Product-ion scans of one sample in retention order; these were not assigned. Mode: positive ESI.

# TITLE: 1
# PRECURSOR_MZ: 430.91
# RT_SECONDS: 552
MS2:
60.62 17
78.78 18
84.43 13
90.98 26
107.09 17
119.09 14
121.11 13
136.86 13
158.96 100
159.16 11
159.27 9
159.97 13
160.01 20
160.97 14
169.10 16
177.09 11
189.89 12
226.96 43
227.95 11
292.25 8
293.18 12
317.16 8
331.16 15
376.23 16
429.26 13
429.29 21
429.32 10
431.24 11

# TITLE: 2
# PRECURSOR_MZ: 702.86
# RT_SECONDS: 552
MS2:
51.49 6
51.88 6
122.10 7
123.05 7
150.17 7
158.96 37
180.82 6
226.95 100
226.99 7
227.95 6
228.94 7
289.14 8
291.17 6
294.95 9
362.92 21
430.93 9
431.38 6
434.79 8
473.28 7
514.81 6
575.35 6
593.74 7
597.76 6
670.50 7
670.97 7
677.45 6
699.91 7
700.45 6

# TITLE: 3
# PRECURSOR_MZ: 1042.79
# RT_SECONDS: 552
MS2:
57.64 13
137.30 10
151.72 12
158.96 13
208.28 11
226.95 100
227.95 9
230.93 10
294.94 9
296.94 11
329.26 9
334.11 9
343.78 13
362.93 43
368.90 9
430.91 30
498.91 17
501.89 10
537.38 9
566.89 18
567.29 9
569.48 10
686.86 9
690.81 9
693.79 9
773.26 11
777.22 11
843.08 9

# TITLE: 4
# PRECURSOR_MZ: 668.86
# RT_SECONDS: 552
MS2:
92.82 30
125.59 24
143.06 28
149.71 28
155.06 24
158.96 43
194.20 32
226.95 100
228.96 25
261.92 33
284.84 30
329.18 25
329.20 25
329.24 37
330.25 36
355.84 25
362.92 27
385.20 26
388.83 30
394.83 37
396.17 29
431.00 34
479.29 33
498.90 28
624.39 32
633.41 25
640.36 28
668.93 30

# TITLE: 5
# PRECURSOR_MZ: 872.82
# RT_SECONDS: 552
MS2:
66.26 32
106.95 32
128.40 46
158.96 50
212.11 36
226.95 60
227.95 46
266.15 32
276.16 35
293.16 33
313.02 35
329.24 34
330.24 32
362.93 100
389.26 35
415.39 46
436.81 36
465.22 37
467.20 36
498.90 34
514.89 35
612.31 38
675.32 35
755.08 46
806.47 34
849.50 51
869.49 35
872.62 41

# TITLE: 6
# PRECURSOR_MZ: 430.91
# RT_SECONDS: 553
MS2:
51.73 27
90.98 60
140.95 32
143.42 18
158.96 100
160.30 11
173.07 24
173.48 14
196.03 25
226.95 84
288.86 21
297.27 23
302.24 31
311.28 13
311.89 11
342.18 25
374.24 35
409.46 10
415.14 22

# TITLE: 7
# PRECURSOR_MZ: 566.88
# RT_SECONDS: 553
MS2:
60.59 14
77.26 11
91.81 11
101.22 10
138.46 15
140.04 9
158.96 73
179.11 10
182.10 9
183.64 9
200.10 10
201.06 12
226.95 100
227.95 13
230.91 13
233.17 13
240.90 11
248.94 14
283.11 10
296.94 9
299.91 10
316.19 12
356.92 11
367.14 10
395.22 11
429.21 12
474.27 10
564.39 10

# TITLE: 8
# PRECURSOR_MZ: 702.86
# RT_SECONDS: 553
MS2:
53.62 9
74.17 8
139.04 10
145.14 8
158.96 33
210.04 8
226.75 8
226.95 100
233.05 8
246.90 9
294.94 8
362.92 10
362.98 11
363.33 7
377.19 9
403.11 8
517.29 7
540.82 7
625.18 9
659.12 8
669.47 10
670.45 8
673.45 9
685.94 8
699.51 10
700.71 8
700.98 8
703.12 9

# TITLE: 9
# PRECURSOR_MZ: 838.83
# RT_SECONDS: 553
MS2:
107.83 8
137.14 9
137.49 10
158.96 24
189.19 9
226.95 100
227.96 8
230.92 8
261.15 10
270.99 8
278.21 8
294.93 17
294.96 11
306.88 9
320.86 10
362.92 30
362.96 8
366.89 10
382.98 10
385.10 8
430.91 17
457.40 8
492.89 9
553.19 8
636.03 10
662.70 9
667.34 11
677.40 8

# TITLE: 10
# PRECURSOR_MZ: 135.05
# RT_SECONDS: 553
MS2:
106.07 30
120.10 31
121.09 100
122.08 38

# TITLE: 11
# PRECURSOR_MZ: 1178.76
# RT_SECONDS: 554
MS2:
158.96 20
216.92 21
226.95 100
227.95 24
242.93 26
283.11 26
294.94 37
298.12 22
352.90 23
362.93 40
363.93 26
397.23 20
401.35 23
423.17 28
426.80 25
430.91 37
442.85 32
466.21 23
498.91 44
566.14 22
567.79 27
631.30 20
631.33 22
668.39 21
833.67 22
859.21 26
879.26 22
1008.96 24

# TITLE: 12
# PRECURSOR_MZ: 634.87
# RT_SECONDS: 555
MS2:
102.18 31
117.04 20
151.08 23
158.96 77
162.94 25
180.15 28
226.95 100
252.90 28
264.98 25
281.43 22
305.14 20
312.11 21
348.91 26
366.90 25
388.18 26
430.92 33
436.46 36
454.77 21
468.86 28
513.78 24
570.51 23
575.44 20
586.54 20
629.54 24
631.32 40
632.32 22
632.41 45
634.71 25

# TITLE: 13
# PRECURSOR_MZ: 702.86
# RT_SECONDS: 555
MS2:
128.95 15
158.96 30
158.98 24
216.10 20
226.95 100
227.95 16
253.15 19
294.96 16
305.13 17
312.86 17
323.17 16
343.25 17
360.89 14
362.93 14
445.37 16
471.40 14
521.06 19
621.42 15
641.51 14
658.46 15
668.88 17
670.49 22
672.48 14
678.08 20
699.47 17
699.97 14
700.47 16
700.94 21

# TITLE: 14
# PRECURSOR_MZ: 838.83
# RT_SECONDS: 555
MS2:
61.89 20
86.34 16
90.98 21
158.96 20
181.02 15
226.95 100
271.14 14
294.94 18
346.17 18
362.93 25
366.90 16
387.14 15
409.83 14
427.21 15
431.91 18
435.89 14
465.22 18
501.28 16
520.20 16
527.45 14
549.27 16
571.50 15
637.96 16
646.93 27
726.33 24
747.71 14
771.10 15
785.66 20

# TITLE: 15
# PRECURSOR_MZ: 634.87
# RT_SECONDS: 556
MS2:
83.90 26
99.62 28
137.10 26
137.13 43
137.21 26
158.96 38
226.95 100
233.08 26
255.05 26
277.18 27
281.10 38
315.10 26
368.89 29
422.76 28
438.76 26
445.35 28
457.79 33
495.26 29
498.73 26
554.81 26
570.32 33
574.81 30
598.37 26
625.61 33
631.31 38
631.37 26
632.91 35
634.90 49

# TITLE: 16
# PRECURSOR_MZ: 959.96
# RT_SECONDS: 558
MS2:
97.99 26
108.95 28
158.98 29
179.14 31
198.08 24
220.93 44
288.92 44
339.57 26
350.90 100
366.97 23
418.88 46
433.22 34
467.01 28
480.86 25
496.83 38
498.86 42
517.34 27
570.51 38
572.72 36
574.75 35
594.77 23
616.76 23
683.79 22
756.55 26
821.46 36
824.58 26
830.61 23
854.44 29

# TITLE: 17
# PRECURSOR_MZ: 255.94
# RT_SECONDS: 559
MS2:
45.57 61
62.86 43
89.70 59
96.92 40
112.86 47
112.92 48
140.92 100
141.36 37
155.95 47
158.93 48
162.92 44
170.92 82
175.06 48
176.94 75
182.95 56
186.92 46
187.40 49
188.03 46
194.98 60
200.95 47
204.94 40
222.90 49
223.90 38
231.44 58
232.93 39
250.87 61
256.29 39
256.31 41

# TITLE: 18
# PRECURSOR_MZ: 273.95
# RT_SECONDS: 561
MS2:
101.95 42
124.66 29
134.94 36
157.00 39
158.93 100
163.08 37
169.02 35
175.90 41
176.83 29
178.89 35
186.93 34
187.98 29
188.95 40
192.88 39
203.90 35
204.43 37
208.39 32
214.92 36
215.53 37
215.93 37
217.89 33
218.39 37
230.37 36
232.93 33
241.41 32
248.95 33
251.97 39
262.93 34

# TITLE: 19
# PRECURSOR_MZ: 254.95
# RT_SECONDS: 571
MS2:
45.34 22
45.80 28
86.13 30
108.49 27
112.93 23
114.97 28
130.62 22
157.47 26
158.93 23
165.92 35
168.39 29
172.90 26
176.93 31
180.92 35
181.91 28
188.93 28
193.93 26
198.93 100
201.93 23
203.91 35
208.43 31
209.43 23
216.94 43
221.92 31
234.95 77
235.95 28
236.96 32
239.87 31

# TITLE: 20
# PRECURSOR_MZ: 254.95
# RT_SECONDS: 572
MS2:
117.07 31
137.39 30
148.92 31
158.15 26
158.94 27
164.94 28
165.89 37
166.91 24
167.41 25
175.92 24
178.02 34
178.92 60
183.92 31
184.96 31
185.90 37
185.93 30
186.92 25
193.92 26
198.93 41
201.95 30
208.92 34
215.86 26
216.95 44
229.42 31
231.42 29
234.95 100
239.95 27
252.94 26

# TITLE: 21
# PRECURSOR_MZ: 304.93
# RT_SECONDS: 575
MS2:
49.71 31
58.91 24
62.33 30
123.01 26
183.90 25
186.94 26
187.93 34
193.86 25
198.90 33
209.87 52
210.89 28
211.90 31
212.93 34
223.89 35
225.90 33
227.89 25
236.88 23
236.91 26
245.89 68
260.86 33
263.90 100
264.90 25
265.90 28
270.85 30
272.38 26
272.92 35
282.90 25
284.93 26

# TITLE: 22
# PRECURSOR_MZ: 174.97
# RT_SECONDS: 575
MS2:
80.89 28
90.28 54
92.95 48
97.94 50
97.97 33
105.07 49
113.97 41
116.37 12
116.93 34
119.94 41
120.95 44
134.95 43
138.96 81
139.94 52
140.97 34
156.96 100
157.96 28
160.10 49

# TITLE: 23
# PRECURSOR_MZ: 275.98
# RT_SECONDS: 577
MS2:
69.88 29
107.07 33
132.90 31
133.16 30
152.92 30
160.91 48
165.90 48
167.92 40
178.92 61
180.93 100
186.94 60
198.92 43
199.93 32
200.93 31
201.93 32
203.94 50
206.88 27
208.93 50
213.92 36
216.94 37
224.92 30
228.93 29
230.92 38
231.93 27
235.95 45
243.92 40
259.90 31
272.49 35

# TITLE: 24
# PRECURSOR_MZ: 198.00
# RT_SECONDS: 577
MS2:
48.38 28
56.56 19
58.73 26
106.99 21
113.96 22
115.62 21
120.94 19
120.95 25
122.95 32
133.99 28
136.67 34
138.96 44
140.96 36
145.90 21
150.92 25
156.97 100
157.44 26
157.96 25
158.97 22
159.97 19
169.93 30
174.97 47
175.97 23
176.98 69
180.14 24
184.92 29
187.18 21
194.90 32

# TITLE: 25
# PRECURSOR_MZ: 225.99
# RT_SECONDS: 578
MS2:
53.01 61
67.76 59
95.97 46
98.96 50
100.93 43
104.96 45
105.78 58
105.93 67
113.96 54
117.96 89
120.95 78
120.98 66
121.95 45
122.10 52
126.96 54
136.94 62
137.98 76
138.97 59
152.95 71
156.98 100
162.95 50
168.92 46
174.98 54
176.92 43
177.43 63
178.44 68
184.97 61
186.93 57

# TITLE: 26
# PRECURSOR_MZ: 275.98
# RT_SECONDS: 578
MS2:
48.25 25
54.00 28
59.62 26
60.67 26
63.24 26
132.90 28
133.92 34
151.92 31
158.93 26
160.93 26
165.90 25
167.92 47
168.93 65
169.93 29
176.89 26
177.91 25
180.94 25
183.91 36
190.93 29
194.91 25
198.93 87
201.92 29
213.92 29
216.94 88
230.94 25
231.56 28
234.95 100
252.96 42

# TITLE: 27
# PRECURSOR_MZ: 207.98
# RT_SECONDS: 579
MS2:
93.01 38
102.24 45
116.98 34
118.21 34
120.95 31
120.97 36
121.95 42
132.91 24
134.94 45
138.96 51
144.44 56
148.44 46
148.95 37
151.43 49
156.97 39
160.43 37
160.91 39
163.93 48
167.91 72
168.46 51
174.99 100
178.95 60
182.49 38
183.96 51
184.96 40
194.90 38
202.99 61
203.94 32

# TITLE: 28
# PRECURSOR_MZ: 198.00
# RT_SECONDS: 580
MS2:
51.68 22
55.61 24
60.30 20
62.35 39
62.66 27
86.87 21
88.98 24
89.94 23
106.99 26
116.93 21
116.98 23
120.95 100
127.69 20
128.95 43
132.90 43
134.95 20
135.94 23
138.96 56
139.95 22
140.62 23
140.96 43
156.98 74
158.97 82
171.46 26
174.98 36
175.01 24
175.97 39
176.98 27

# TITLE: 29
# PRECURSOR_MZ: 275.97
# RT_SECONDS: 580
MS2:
132.90 25
136.41 23
148.82 27
148.92 21
149.91 26
150.91 22
165.90 35
167.92 44
177.91 22
181.92 43
181.95 29
183.91 46
195.91 28
197.88 26
198.93 55
207.49 25
208.93 28
212.92 23
216.94 27
234.95 100
234.98 30
235.13 25
235.95 31
238.39 21
242.93 20
252.96 23
259.04 22
272.92 24

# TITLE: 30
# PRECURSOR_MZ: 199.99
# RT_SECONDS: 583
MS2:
50.72 37
80.71 33
82.36 29
89.94 37
94.59 35
98.59 42
107.95 32
114.98 33
116.98 34
117.94 64
120.96 45
122.95 52
133.90 33
138.96 71
140.96 55
141.27 32
148.96 30
152.95 37
156.96 99
158.97 100
168.94 33
168.96 30
174.98 70
176.86 36
176.94 38
180.95 33
181.92 30
181.98 33

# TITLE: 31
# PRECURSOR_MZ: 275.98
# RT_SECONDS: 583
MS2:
53.41 34
55.48 26
69.96 24
79.61 25
82.72 27
92.48 29
133.91 30
137.50 25
146.48 24
165.58 27
165.90 40
167.92 26
177.92 26
183.91 38
185.92 72
198.93 74
199.93 25
201.92 34
213.92 36
216.94 87
216.97 30
217.43 28
234.95 100
235.95 28
236.94 51
237.87 25
238.93 32
260.92 25

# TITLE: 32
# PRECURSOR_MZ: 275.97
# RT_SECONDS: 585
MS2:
53.86 25
96.92 36
105.94 22
133.92 24
143.00 24
149.90 31
150.96 26
165.58 27
165.90 37
168.92 41
180.42 24
183.91 76
195.91 23
198.93 100
211.39 28
212.92 38
215.88 27
216.94 69
217.94 46
218.96 25
226.91 25
230.93 24
234.95 83
235.95 34
236.95 26
247.93 30
252.92 23
252.96 36

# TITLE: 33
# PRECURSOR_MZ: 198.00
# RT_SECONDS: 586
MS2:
52.39 20
61.44 24
62.56 20
66.28 21
69.66 29
85.45 22
102.02 27
112.14 21
113.96 29
115.98 19
116.93 24
116.98 42
118.48 20
118.78 22
118.92 19
120.95 55
122.93 23
122.95 35
134.94 25
138.96 43
140.96 35
143.36 21
156.96 64
158.97 100
174.97 32
176.98 20
177.01 23
193.45 25

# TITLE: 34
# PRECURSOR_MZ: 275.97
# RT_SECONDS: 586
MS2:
60.41 26
73.23 20
93.61 25
94.22 20
134.95 25
147.91 24
150.92 21
152.96 21
160.76 22
167.91 21
168.92 40
170.93 22
177.92 21
180.91 38
183.91 56
184.94 26
185.93 21
188.97 22
189.70 26
194.91 36
198.93 100
199.94 30
213.92 26
216.94 86
216.98 20
234.95 60
241.87 26
246.43 25

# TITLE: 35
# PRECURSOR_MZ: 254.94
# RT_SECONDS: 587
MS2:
67.60 20
77.82 20
132.90 23
156.82 23
157.98 24
158.92 21
160.16 23
165.90 20
167.91 35
168.93 35
177.89 20
177.91 48
181.92 20
183.91 30
187.91 20
198.92 55
199.92 33
201.92 22
210.12 23
216.94 47
217.93 41
218.93 23
222.93 20
234.78 25
234.95 100
234.99 29
252.96 33
254.96 31

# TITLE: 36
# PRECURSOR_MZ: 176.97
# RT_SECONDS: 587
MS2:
86.66 39
116.94 100
118.05 41
120.02 32
123.96 25
133.98 29
138.95 38
139.95 35
140.96 47
145.07 39
152.95 36
155.05 5
155.96 69
156.96 93
160.91 38
167.94 39
174.98 38

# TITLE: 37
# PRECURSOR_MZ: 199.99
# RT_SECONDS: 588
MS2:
49.48 19
55.63 18
89.00 17
106.99 21
107.95 16
108.93 16
112.44 15
116.42 16
117.97 17
118.94 19
120.95 18
122.05 16
122.95 28
126.44 23
131.98 21
138.96 47
139.00 16
139.96 19
140.96 100
156.97 28
158.97 27
160.97 24
174.97 18
175.97 20
176.98 18
182.93 20
194.74 25
194.92 19

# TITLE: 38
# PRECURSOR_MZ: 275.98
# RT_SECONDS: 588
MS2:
75.03 21
80.02 23
116.94 22
138.17 20
150.91 25
163.91 26
165.92 26
166.93 21
167.91 31
168.92 19
177.92 20
179.80 19
180.93 22
185.92 30
186.95 19
198.93 82
198.98 19
202.95 19
203.92 20
204.90 19
204.95 19
216.94 68
221.94 21
227.88 21
234.95 100
235.96 19
236.94 24
236.97 26

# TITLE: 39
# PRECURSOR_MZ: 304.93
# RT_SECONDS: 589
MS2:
98.35 21
98.98 27
149.91 24
152.56 24
194.87 20
209.89 23
210.88 22
217.89 27
218.92 29
224.01 27
224.90 23
225.87 24
227.41 24
227.88 48
229.92 22
233.90 25
237.87 22
237.89 21
237.89 30
239.88 20
252.93 25
255.89 23
263.91 100
269.89 24
272.88 23
283.90 25
286.78 22
291.92 24

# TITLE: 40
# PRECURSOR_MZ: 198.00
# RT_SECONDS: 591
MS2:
64.41 21
66.94 16
75.01 18
88.89 23
97.47 17
107.00 14
113.38 14
116.98 17
118.92 18
120.95 36
121.46 18
122.95 38
128.95 19
138.96 100
140.96 57
146.07 18
156.72 17
156.97 80
157.95 13
158.97 22
159.97 25
168.92 20
168.96 15
174.97 71
176.98 42
192.47 21
193.04 15
196.09 13

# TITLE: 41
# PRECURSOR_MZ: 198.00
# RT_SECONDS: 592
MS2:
51.89 27
60.62 30
60.89 24
88.64 23
89.64 23
92.72 24
104.64 23
106.99 23
108.40 39
120.96 31
122.95 41
129.55 23
129.57 36
131.97 32
138.96 30
140.87 27
140.95 26
148.44 33
150.92 26
156.96 67
157.96 28
158.97 72
160.91 23
161.90 27
168.96 24
174.97 100
176.98 47
178.93 26

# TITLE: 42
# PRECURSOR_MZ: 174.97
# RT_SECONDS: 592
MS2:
50.88 18
59.69 19
67.68 21
70.75 23
87.00 26
90.97 18
98.66 27
98.99 23
100.96 20
101.01 13
106.98 18
114.11 19
120.94 16
122.95 21
123.01 13
123.13 23
131.93 17
133.07 26
134.95 19
138.95 55
139.94 15
140.96 27
150.02 20
152.96 13
154.98 12
156.96 100
160.76 23
174.97 30

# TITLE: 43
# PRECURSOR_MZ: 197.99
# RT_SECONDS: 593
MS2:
47.84 25
57.86 27
69.30 41
82.79 26
87.19 26
94.93 31
120.87 42
120.95 91
122.90 26
122.95 26
125.06 28
134.94 30
134.99 36
135.07 28
138.43 36
138.96 82
140.96 66
148.96 28
152.95 27
156.96 95
157.96 54
157.98 27
170.96 36
174.63 30
174.97 100
175.98 31
176.98 56
197.99 28

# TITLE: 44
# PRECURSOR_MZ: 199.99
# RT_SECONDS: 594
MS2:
57.02 28
62.64 36
87.80 42
89.79 31
97.82 37
102.95 27
106.99 31
107.02 31
107.43 40
108.80 36
112.95 28
116.15 30
116.93 28
120.95 100
123.95 32
131.72 31
131.98 34
138.52 32
138.96 81
139.95 35
140.96 56
156.96 61
158.97 39
174.97 54
177.92 33
178.98 71
180.95 38
195.98 29

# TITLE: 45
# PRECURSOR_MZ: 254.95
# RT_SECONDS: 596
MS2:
56.92 19
66.03 18
92.18 20
113.07 18
125.70 16
130.88 18
158.93 21
160.93 18
165.42 17
165.90 19
166.38 20
168.92 24
170.92 19
174.46 20
178.92 18
180.92 33
182.39 17
183.91 31
198.93 100
201.92 17
203.13 17
203.92 20
213.92 27
216.94 38
234.95 71
235.95 17
252.42 19
252.96 18

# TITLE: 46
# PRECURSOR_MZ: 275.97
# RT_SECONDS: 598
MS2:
54.75 20
75.71 15
85.15 18
93.42 15
115.86 18
120.92 16
130.69 19
158.56 18
165.90 20
165.93 19
167.91 20
168.92 16
180.92 30
182.91 17
183.91 19
196.36 18
198.93 67
199.93 21
212.91 18
213.91 15
224.92 20
230.93 16
231.43 22
234.95 100
236.95 27
238.91 21
246.93 21
252.96 25

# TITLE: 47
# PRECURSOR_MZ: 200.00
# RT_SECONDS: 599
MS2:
53.68 40
74.16 33
81.74 29
96.94 30
113.96 31
116.98 38
119.09 28
120.45 37
120.95 50
120.96 55
121.95 28
122.95 56
129.04 30
130.96 26
131.98 32
133.02 30
134.96 29
138.96 82
140.96 42
150.95 28
156.97 100
158.97 44
159.97 35
160.97 28
174.98 31
176.98 58
178.95 27
184.97 27

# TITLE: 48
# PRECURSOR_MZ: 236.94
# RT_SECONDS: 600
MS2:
69.74 22
79.81 24
116.95 26
120.95 37
132.91 24
140.98 32
146.94 23
149.91 24
156.98 39
164.93 29
165.90 23
167.92 24
168.92 23
169.44 40
197.43 35
198.93 100
199.93 32
201.95 30
202.95 30
203.94 25
214.44 29
216.93 28
216.96 36
218.94 26
233.07 33
234.96 29
236.89 27
236.96 23

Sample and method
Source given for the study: Actinomyces
Mass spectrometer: maXis
Study: ICBG Stuffs Upload
Keywords: proteomics
